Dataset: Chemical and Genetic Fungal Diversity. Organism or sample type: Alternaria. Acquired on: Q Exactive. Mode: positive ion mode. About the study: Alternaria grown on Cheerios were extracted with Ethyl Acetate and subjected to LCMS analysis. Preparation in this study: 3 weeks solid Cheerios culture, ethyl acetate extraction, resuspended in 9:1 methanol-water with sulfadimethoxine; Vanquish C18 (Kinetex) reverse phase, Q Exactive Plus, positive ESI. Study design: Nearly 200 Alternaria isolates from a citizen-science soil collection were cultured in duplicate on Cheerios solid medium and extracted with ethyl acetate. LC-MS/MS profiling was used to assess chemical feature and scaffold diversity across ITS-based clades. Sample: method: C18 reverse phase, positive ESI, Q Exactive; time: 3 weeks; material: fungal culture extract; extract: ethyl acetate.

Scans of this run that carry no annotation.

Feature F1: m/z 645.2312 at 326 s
mz: 273.0757,336.0033,345.0153,350.0551,374.0551,392.0656,393.0675,448.1281,449.1313
Rel. Int.: 4,14,5,2,4,91,9,100,11

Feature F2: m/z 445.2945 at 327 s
mz: 215.1427,267.1738,285.1843,313.2155,391.2622,409.2727,410.2765,413.2423,427.2829,445.2902
Rel. Int.: 24,23,66,23,16,100,18,15,64,65

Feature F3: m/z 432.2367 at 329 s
mz: 74.0599,102.0548,120.0653,267.1738,269.1895,285.1843,313.1791,396.2156,414.2265,432.2425
Rel. Int.: 35,31,75,42,19,69,33,29,100,51

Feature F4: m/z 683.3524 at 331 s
mz: 335.2185,337.1588,338.1614,369.1848,371.2184,683.3526
Rel. Int.: 3,100,7,21,10,19

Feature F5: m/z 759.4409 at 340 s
mz: 177.0518,229.1557,245.1507,316.2839,383.2183,384.2215,392.0652,399.2130,400.2165,699.3537
Rel. Int.: 21,5,19,3,44,6,3,100,15,3

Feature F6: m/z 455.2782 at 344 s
mz: 81.0698,99.0803,109.1011,155.1064,189.0908,281.1536,283.1688,381.2416,437.2673,455.2737
Rel. Int.: 35,48,70,47,90,34,61,36,100,59

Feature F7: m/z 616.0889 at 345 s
mz: 285.0388,286.0422,312.0319,314.0475,332.0580,358.0372,376.0476,419.1748,598.0792,616.0889
Rel. Int.: 100,8,8,10,5,11,27,17,3,19

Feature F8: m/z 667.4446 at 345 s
mz: 60.0446,241.1108,259.1213,316.2840,353.1990,354.2026,371.2097,372.2133,394.2257,667.4442
Rel. Int.: 7,27,20,12,100,12,64,8,38,37

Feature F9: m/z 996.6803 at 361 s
mz: 282.2785,300.2889,318.2993,319.3026
Rel. Int.: 15,17,100,9

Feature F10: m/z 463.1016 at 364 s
mz: 95.0854,180.0652,188.0552,205.0493,206.0527,259.0597,260.0631,271.0597,272.0631
Rel. Int.: 2,3,3,33,2,100,8,100,8

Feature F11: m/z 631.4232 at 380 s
mz: 263.1312,281.1420,304.1578,317.1780,335.1886,336.1920,353.1992,376.2151,377.2183,595.1021
Rel. Int.: 7,15,4,6,100,11,24,29,4,4

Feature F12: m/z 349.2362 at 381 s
mz: 81.0698,95.0491,95.0854,109.1011,123.0439,141.0545,203.1793,313.2156,331.2259,349.2346
Rel. Int.: 48,38,42,73,39,100,82,67,92,88

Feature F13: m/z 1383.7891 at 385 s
mz: 541.3336,703.3844,704.3877
Rel. Int.: 14,100,12

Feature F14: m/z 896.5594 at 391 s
mz: 86.0963,95.0854,146.9815,339.2884,340.2919,361.2701,485.2628,486.2662,544.3367,545.3400
Rel. Int.: 26,3,94,36,4,4,59,7,100,13

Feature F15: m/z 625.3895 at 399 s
mz: 331.1572,332.1610,333.1725,349.1680,351.1833,352.1872,369.1938,372.1835,374.1995,625.3885
Rel. Int.: 9,2,9,4,16,2,3,2,5,100

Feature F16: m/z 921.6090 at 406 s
mz: 333.1725,334.1758,351.1834,352.1868,369.1939,374.1994,375.2026,392.2102,627.3911,628.3945
Rel. Int.: 33,3,81,9,25,29,4,4,100,23

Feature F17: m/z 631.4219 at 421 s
mz: 253.1107,269.1056,276.1266,335.1884,336.1918,353.1991,354.2025,376.2150,377.2182,631.4246
Rel. Int.: 16,9,5,82,9,100,11,54,7,24

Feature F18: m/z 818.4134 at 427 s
mz: 201.1634,362.1042,363.1111,419.1749,420.1786,577.2841,621.3094,622.3131
Rel. Int.: 3,9,4,100,12,9,19,4

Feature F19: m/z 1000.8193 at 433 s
mz: 328.2608,346.2708,347.2745,371.2702,372.2674,676.5406,677.5377,678.5406,695.5496,1000.8204
Rel. Int.: 4,16,2,3,12,10,51,9,3,100

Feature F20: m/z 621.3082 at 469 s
mz: 201.1674,376.1198,377.1273,387.1116,389.1272,420.1454,421.1538,577.2838,578.2865,621.3080
Rel. Int.: 4,10,7,6,5,4,4,84,15,100

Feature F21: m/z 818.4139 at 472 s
mz: 362.1038,363.1110,419.1747,420.1786,577.2836,621.3091,622.3124
Rel. Int.: 3,2,100,12,10,22,4

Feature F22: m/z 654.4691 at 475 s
mz: 81.0697,95.0855,306.2796,331.1872,332.1906,349.1977,350.2009,654.4686
Rel. Int.: 1,1,2,42,5,52,5,100

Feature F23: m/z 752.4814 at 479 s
mz: 134.9816,306.2787,317.2079,328.2606,335.2185,429.2007,440.2527,441.2561,447.2108,752.4843
Rel. Int.: 100,6,4,9,12,8,76,10,11,7

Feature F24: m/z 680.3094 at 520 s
mz: 364.0710,412.1564,421.1412,438.1436,465.1310,466.1331,609.2603,610.2641,637.2919,680.3142
Rel. Int.: 14,36,14,22,100,12,93,18,28,43

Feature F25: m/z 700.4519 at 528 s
mz: 192.0264,210.1485,306.2785,308.2942,319.2237,320.2272,404.2187,405.2225,640.4904,700.4551
Rel. Int.: 29,8,11,9,97,9,100,16,13,36

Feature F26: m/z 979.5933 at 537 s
mz: 306.2783,347.0936,365.1042,421.1302,537.3022,538.3058,699.3531,700.3563,817.5402,979.5926
Rel. Int.: 5,2,5,3,34,5,44,7,5,100

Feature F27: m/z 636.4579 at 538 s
mz: 81.0698,95.0854,137.0595,306.2784,313.1767,331.1871,332.1906,333.2028,573.4498,636.4577
Rel. Int.: 3,3,3,3,20,65,7,7,3,100

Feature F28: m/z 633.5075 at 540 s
mz: 67.0543,69.0699,81.0698,83.0854,95.0854,109.1011,121.1010,277.2157,339.2885,633.5142
Rel. Int.: 73,78,100,59,95,60,59,81,65,93

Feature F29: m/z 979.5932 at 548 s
mz: 306.2785,347.0939,365.1046,537.3024,538.3058,575.5017,699.3534,700.3567,817.5411,979.5932
Rel. Int.: 7,2,2,33,5,2,49,9,5,100

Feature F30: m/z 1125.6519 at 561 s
mz: 347.0941,365.1040,509.1467,521.3074,567.1876,683.3577,801.5452,845.4099,846.4130,1125.6519
Rel. Int.: 6,2,6,6,5,2,3,30,7,100

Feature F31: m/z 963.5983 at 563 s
mz: 81.0698,95.0853,539.3181,540.3215,609.3217,627.3343,682.3494,683.3563,684.3597,963.5972
Rel. Int.: 1,1,24,3,1,1,1,2,1,100

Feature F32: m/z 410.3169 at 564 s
mz: 69.0699,81.0698,95.0854,109.1010,121.1009,150.0674,151.0752,189.0908,191.1064,410.3148
Rel. Int.: 52,56,34,33,25,30,100,35,55,84

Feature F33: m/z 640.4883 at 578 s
mz: 81.0698,109.1010,308.2945,313.2730,315.1923,316.1955,333.2028,334.2061,343.2249,640.4897
Rel. Int.: 2,2,2,3,24,2,71,7,2,100

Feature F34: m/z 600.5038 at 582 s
mz: 67.0549,69.0705,81.0698,95.0854,109.1010,306.2786,308.2941,309.2977,319.2237,320.2268
Rel. Int.: 4,2,5,5,3,6,100,10,8,3

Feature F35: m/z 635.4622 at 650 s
mz: 89.0595,133.0856,163.0365,495.4160,496.4193,635.4623
Rel. Int.: 1,1,8,31,5,100

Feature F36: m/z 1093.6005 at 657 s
mz: 438.1436,465.1309,467.2135,607.2436,609.2595,664.3151,680.3098,878.4867,896.4956,897.4999
Rel. Int.: 62,51,26,35,46,25,68,61,100,28

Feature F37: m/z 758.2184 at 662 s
mz: 91.0572,114.0732,167.0552,225.0425,239.0945,299.0611,355.0691,359.0276,415.0357,429.0877
Rel. Int.: 42,17,39,19,31,100,16,37,16,16

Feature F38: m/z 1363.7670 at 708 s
mz: 412.1562,484.2135,501.2177,502.2240,525.2407,697.3103,769.3821,841.4406,912.4926,1363.7655
Rel. Int.: 21,25,8,20,12,11,11,19,15,100

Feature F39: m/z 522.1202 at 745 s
mz: 333.1498,335.1659,336.1685,375.7560,376.1920,431.7461,453.7297,481.0948,499.1072,522.1265
Rel. Int.: 22,100,9,16,11,10,36,14,20,9

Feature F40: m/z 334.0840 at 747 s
mz: 158.9736,176.9845,252.0303,270.0418,288.0524,289.0576,293.0577,294.0609,311.0682,334.0842
Rel. Int.: 8,4,8,61,69,5,100,6,27,24
